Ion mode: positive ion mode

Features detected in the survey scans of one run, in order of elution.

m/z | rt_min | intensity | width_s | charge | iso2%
486.073 | 9.10 | 2.4e1 | 6 | - | -
177.055 | 9.10 | 7.1e0 | 4 | - | -
121.069 | 9.11 | 5.4e1 | 4 | - | -
127.038 | 9.11 | 7.1e0 | 4 | - | -
419.203 | 9.12 | 3.7e1 | 4 | - | -
485.259 | 9.12 | 8.2e0 | 6 | - | -
404.186 | 9.12 | 4.9e1 | 6 | - | -
425.117 | 9.12 | 2.5e1 | 8 | - | -
241.885 | 9.12 | 1.6e1 | 6 | - | -
100.020 | 9.12 | 8.1e0 | 6 | - | -
171.992 | 9.13 | 1.5e1 | 5 | - | -
101.078 | 9.13 | 9.1e0 | 5 | - | -
147.068 | 9.13 | 9.1e0 | 6 | - | -
313.258 | 9.13 | 6.1e0 | 8 | - | -
102.023 | 9.14 | 1.4e1 | 6 | - | -
159.965 | 9.14 | 1.3e1 | 6 | - | -
143.965 | 9.14 | 1.3e1 | 4 | - | -
112.960 | 9.15 | 9.5e0 | 4 | - | -
419.215 | 9.17 | 3.2e1 | 5 | - | -
267.118 | 9.17 | 2.6e1 | 3 | - | -
130.014 | 9.18 | 1.8e1 | 13 | - | -
111.521 | 9.18 | 1.4e1 | 7 | - | -
154.988 | 9.19 | 2.5e1 | 3 | - | -
101.072 | 9.19 | 7.1e0 | 4 | - | -
116.976 | 9.20 | 7.1e0 | 4 | - | -
139.987 | 9.22 | 1.8e1 | 5 | - | -
115.971 | 9.23 | 1.6e1 | 7 | - | -
100.016 | 9.23 | 7.1e0 | 8 | - | -
141.962 | 9.23 | 4.1e1 | 7 | - | -
143.044 | 9.23 | 7.8e0 | 10 | - | -
114.975 | 9.24 | 1.4e1 | 5 | - | -
141.004 | 9.25 | 9.3e0 | 6 | - | -
100.517 | 9.27 | 2.0e1 | 6 | - | -
154.994 | 9.27 | 1.5e1 | 3 | - | -
223.976 | 9.27 | 6.1e0 | 2 | - | -
184.985 | 9.28 | 1.8e1 | 5 | - | -
110.021 | 9.29 | 2.1e1 | 4 | - | -
117.965 | 9.29 | 9.1e0 | 4 | - | -
111.988 | 9.30 | 2.0e1 | 9 | - | -
418.201 | 9.30 | 8.1e0 | 5 | - | -
149.024 | 9.30 | 7.1e0 | 9 | - | -
143.966 | 9.32 | 1.4e1 | 4 | - | -
111.525 | 9.33 | 1.8e1 | 13 | - | -
186.960 | 9.34 | 4.5e1 | 4 | - | -
114.972 | 9.34 | 7.1e0 | 5 | - | -
102.019 | 9.35 | 1.9e1 | 4 | - | -
169.978 | 9.35 | 1.8e1 | 7 | - | -
143.961 | 9.35 | 1.2e1 | 4 | - | -
141.000 | 9.36 | 1.0e1 | 5 | - | -
258.887 | 9.36 | 8.1e0 | 2 | - | -
114.977 | 9.37 | 7.1e0 | 6 | - | -
158.006 | 9.39 | 3.8e1 | 26 | - | -
130.016 | 9.39 | 1.7e1 | 6 | - | -
100.018 | 9.39 | 8.1e0 | 6 | - | -
101.080 | 9.39 | 7.1e0 | 9 | - | -
171.995 | 9.42 | 1.6e1 | 5 | - | -
178.988 | 9.42 | 6.1e0 | 4 | - | -
114.982 | 9.43 | 1.0e1 | 4 | - | -
228.263 | 9.43 | 7.1e0 | 4 | - | -
167.995 | 9.43 | 6.1e0 | 4 | - | -
143.044 | 9.44 | 6.9e0 | 5 | - | -
110.024 | 9.45 | 3.2e1 | 33 | - | -
130.012 | 9.45 | 2.1e1 | 14 | - | -
139.031 | 9.45 | 5.4e0 | 2 | - | -
130.972 | 9.45 | 5.6e1 | 54 | - | -
186.958 | 9.45 | 3.9e1 | 5 | - | -
112.964 | 9.45 | 1.1e1 | 8 | - | -
149.030 | 9.45 | 6.1e0 | 2 | - | -
117.936 | 9.46 | 8.1e0 | 3 | - | -
128.956 | 9.47 | 4.9e1 | 28 | - | -
236.937 | 9.47 | 6.1e0 | 4 | - | -
113.018 | 9.48 | 1.3e1 | 10 | - | -
117.962 | 9.48 | 7.1e0 | 7 | - | -
159.967 | 9.50 | 1.5e1 | 6 | - | -
112.524 | 9.50 | 1.1e1 | 8 | - | -
391.271 | 9.51 | 6.1e0 | 4 | - | -
101.073 | 9.52 | 9.3e0 | 4 | - | -
140.959 | 9.53 | 6.0e0 | 4 | - | -
139.990 | 9.54 | 2.5e1 | 12 | - | -
337.265 | 9.56 | 1.4e1 | 8 | - | -
115.968 | 9.56 | 2.1e1 | 4 | - | -
143.972 | 9.58 | 1.7e1 | 2 | - | -
117.937 | 9.58 | 6.5e0 | 4 | - | -
159.969 | 9.59 | 1.3e1 | 2 | - | -
140.997 | 9.60 | 1.0e1 | 7 | - | -
149.961 | 9.61 | 6.6e0 | 7 | - | -
128.959 | 9.63 | 4.1e1 | 6 | - | -
154.990 | 9.64 | 2.0e1 | 10 | - | -
112.021 | 9.67 | 5.7e1 | 55 | - | -
171.989 | 9.67 | 1.2e1 | 5 | - | -
186.960 | 9.67 | 4.7e1 | 8 | - | -
241.880 | 9.67 | 1.8e1 | 4 | - | -
111.526 | 9.70 | 2.0e1 | 12 | - | -
116.977 | 9.70 | 6.1e0 | 6 | - | -
141.964 | 9.71 | 5.6e1 | 38 | - | -
115.968 | 9.71 | 1.8e1 | 5 | - | -
100.514 | 9.72 | 2.3e1 | 22 | - | -
144.990 | 9.72 | 5.9e0 | 4 | - | -
128.956 | 9.72 | 4.1e1 | 21 | - | -
110.022 | 9.72 | 3.3e1 | 7 | - | -
